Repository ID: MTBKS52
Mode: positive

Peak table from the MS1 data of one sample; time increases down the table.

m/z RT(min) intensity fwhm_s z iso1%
502.439 17.72 8.1e0 6 - -
678.672 17.72 4.6e1 5 - -
698.653 17.72 2.7e1 4 - -
605.903 17.72 2.7e1 8 - -
217.114 17.72 2.2e1 3 - -
523.500 17.72 2.1e1 4 - -
510.507 17.73 3.0e1 5 - -
535.497 17.73 2.8e1 6 - -
559.500 17.73 2.5e1 7 - -
549.499 17.73 2.5e1 7 - -
527.535 17.73 1.8e1 8 - -
689.668 17.73 1.6e1 4 - -
505.435 17.73 1.2e1 5 - -
548.525 17.74 4.4e1 5 - -
647.625 17.74 3.7e1 4 - -
702.674 17.74 3.5e1 8 - -
537.913 17.74 3.1e1 4 - -
563.520 17.74 3.1e1 5 - -
547.507 17.74 2.6e1 4 - -
506.475 17.74 2.5e1 4 - -
627.566 17.74 2.5e1 3 - -
599.519 17.74 2.3e1 5 - -
572.518 17.74 2.3e1 8 - -
273.172 17.75 4.3e1 7 - -
645.615 17.75 3.8e1 5 - -
591.558 17.75 3.5e1 5 - -
607.600 17.75 3.3e1 6 - -
575.521 17.75 3.2e1 6 - -
631.586 17.75 2.8e1 4 - -
537.523 17.75 2.3e1 9 - -
598.636 17.75 2.3e1 3 - -
519.468 17.75 2.1e1 3 - -
650.653 17.76 4.6e1 5 - -
548.518 17.76 4.4e1 11 - -
536.512 17.76 4.3e1 6 - -
644.609 17.76 4.1e1 6 - -
577.544 17.76 3.4e1 6 - -
674.652 17.77 4.6e1 4 - -
551.520 17.77 3.0e1 5 - -
677.645 17.77 2.5e1 3 - -
666.816 17.77 2.0e1 3 - -
630.591 17.77 4.1e1 3 - -
616.582 17.77 3.8e1 5 - -
661.643 17.77 2.9e1 4 - -
643.601 17.77 2.2e1 5 - -
494.469 17.77 2.0e1 4 - -
509.485 17.77 1.6e1 3 - -
648.650 17.79 4.6e1 5 - -
676.670 17.79 4.1e1 3 - -
782.746 17.79 1.1e1 4 - -
686.665 17.80 3.7e1 5 - -
678.681 17.80 3.7e1 3 - -
687.639 17.81 2.3e1 3 - -
102.035 17.82 3.5e1 3 - -
107.964 17.82 2.7e1 3 - -
520.726 17.83 3.4e1 5 - -
358.824 17.84 4.1e1 6 - -
178.992 17.84 2.4e1 3 - -
159.971 17.85 4.3e1 4 - -
262.865 17.85 3.6e1 6 - -
163.996 17.85 2.7e1 8 - -
487.743 17.87 2.7e1 5 - -
109.973 17.87 1.5e1 4 - -
253.911 17.88 4.0e1 3 - -
139.929 17.88 1.1e1 5 - -
102.014 17.88 9.5e0 4 - -
313.818 17.88 3.5e1 5 - -
170.971 17.88 2.0e1 3 - -
102.096 17.89 1.5e1 6 - -
306.894 17.90 1.3e1 5 - -
109.023 17.91 2.3e1 9 - -
110.522 17.93 3.7e1 17 - -
138.998 17.93 2.0e1 4 - -
510.829 17.93 8.1e0 3 - -
136.464 17.94 1.7e1 4 - -
492.831 17.94 1.4e1 4 - -
425.784 17.94 1.3e1 3 - -
328.915 17.94 9.1e0 4 - -
512.819 17.95 2.8e1 2 - -
149.954 17.96 4.2e1 5 - -
180.993 17.96 2.1e1 6 - -
406.810 17.96 1.7e1 4 - -
410.794 17.96 1.4e1 5 - -
125.476 17.96 9.1e0 3 - -
698.576 17.96 6.8e0 5 - -
494.812 17.97 3.6e1 5 - -
183.991 17.97 3.5e1 8 - -
127.460 17.97 1.7e1 7 - -
218.870 17.97 1.5e1 4 - -
595.652 17.97 1.3e1 5 - -
364.800 17.97 9.6e0 3 - -
105.956 17.97 8.1e0 5 - -
276.901 17.98 2.4e1 5 - -
151.953 17.98 1.7e1 6 - -
145.933 17.99 2.5e1 6 - -
148.471 17.99 1.4e1 3 - -
208.420 17.99 9.1e0 5 - -
244.875 17.99 2.9e1 4 - -
125.471 17.99 1.1e1 7 - -
381.818 17.99 7.1e0 4 - -
104.507 17.99 5.1e0 5 - -
274.906 18.00 8.1e0 4 - -
245.866 18.00 7.1e0 7 - -
318.795 18.01 3.5e1 6 - -
525.721 18.01 2.3e1 4 - -
126.971 18.01 2.0e1 4 - -
481.728 18.01 1.8e1 3 - -
217.863 18.01 1.7e1 11 - -
409.791 18.01 1.7e1 9 - -
184.985 18.02 3.5e1 4 - -
100.512 18.02 2.1e1 14 - -
454.803 18.02 1.3e1 3 - -
435.729 18.02 1.2e1 5 - -
375.825 18.02 1.0e1 4 - -
509.721 18.03 3.0e1 5 - -
103.962 18.03 1.0e1 5 - -
275.899 18.04 4.2e1 6 - -
153.004 18.04 2.6e1 4 - -
285.894 18.04 2.2e1 6 - -
129.956 18.04 2.0e1 3 - -
125.967 18.04 1.3e1 4 - -
130.010 18.04 7.1e0 6 - -
186.426 18.04 6.1e0 3 - -
169.983 18.05 3.1e1 3 - -
276.898 18.05 3.0e1 9 - -
288.897 18.05 2.2e1 8 - -
181.001 18.05 1.6e1 6 - -
127.971 18.05 1.3e1 7 - -
244.876 18.05 3.6e1 6 - -
218.874 18.05 1.5e1 3 - -
367.793 18.06 6.1e0 4 - -
193.927 18.07 2.1e1 3 - -
410.785 18.07 1.6e1 5 - -
109.023 18.08 1.6e1 4 - -
414.757 18.08 1.5e1 4 - -
261.881 18.08 1.0e1 4 - -
490.715 18.08 6.1e0 5 - -
107.074 18.08 5.1e0 5 - -
263.869 18.09 4.2e1 6 - -
480.723 18.09 2.4e1 3 - -
103.957 18.09 8.1e0 7 - -
510.716 18.09 5.1e0 7 - -
102.095 18.10 1.5e1 9 - -
108.967 18.10 1.0e1 4 - -
136.461 18.10 9.1e0 3 - -
100.934 18.10 9.1e0 4 - -
311.859 18.10 5.9e0 5 - -
158.008 18.10 9.5e0 5 - -
148.472 18.10 7.7e0 5 - -
334.875 18.11 2.0e1 3 - -
338.852 18.11 1.5e1 10 - -
125.975 18.11 1.2e1 4 - -
425.779 18.11 6.1e0 5 - -
453.781 18.12 2.9e1 3 - -
277.863 18.12 1.1e1 4 - -
330.791 18.12 8.1e0 5 - -
129.961 18.14 1.0e1 7 - -
146.977 18.14 1.0e1 4 - -
115.972 18.15 4.0e1 11 - -
131.932 18.15 1.3e1 6 - -
102.014 18.15 6.1e0 7 - -
552.649 18.15 6.1e0 7 - -
100.939 18.15 6.1e0 4 - -
105.961 18.15 6.1e0 9 - -
135.948 18.15 5.6e0 3 - -
199.985 18.15 5.1e0 4 - -
303.888 18.16 2.9e1 4 - -
117.968 18.16 1.4e1 4 - -
306.902 18.16 1.1e1 5 - -
124.961 18.16 1.0e1 7 - -
407.792 18.16 8.1e0 5 - -
248.868 18.17 1.2e1 5 - -
263.874 18.19 3.9e1 8 - -
363.796 18.20 4.5e1 4 - -
131.980 18.21 1.5e1 6 - -
165.449 18.21 1.2e1 3 - -
100.013 18.21 7.1e0 4 - -
156.009 18.21 2.4e1 2 - -
112.022 18.21 1.0e1 6 - -
158.012 18.21 6.1e0 5 - -
453.783 18.23 2.1e1 5 - -
117.937 18.23 1.8e1 6 - -
117.962 18.23 1.1e1 3 - -
137.969 18.23 1.1e1 4 - -
310.852 18.24 1.2e1 5 - -
126.955 18.24 9.1e0 2 - -
159.976 18.25 4.6e1 7 - -
338.862 18.25 1.4e1 4 - -
202.016 18.25 1.0e1 8 - -
102.095 18.26 1.5e1 9 - -
112.962 18.27 2.4e1 3 - -
101.968 18.27 1.0e1 4 - -
133.937 18.27 7.1e0 4 - -
509.738 18.27 1.0e1 4 - -
100.936 18.27 9.1e0 5 - -
481.734 18.27 6.1e0 3 - -
257.861 18.28 7.1e0 3 - -
184.985 18.29 1.7e1 3 - -
186.960 18.30 3.6e1 13 - -
102.950 18.30 7.4e0 5 - -
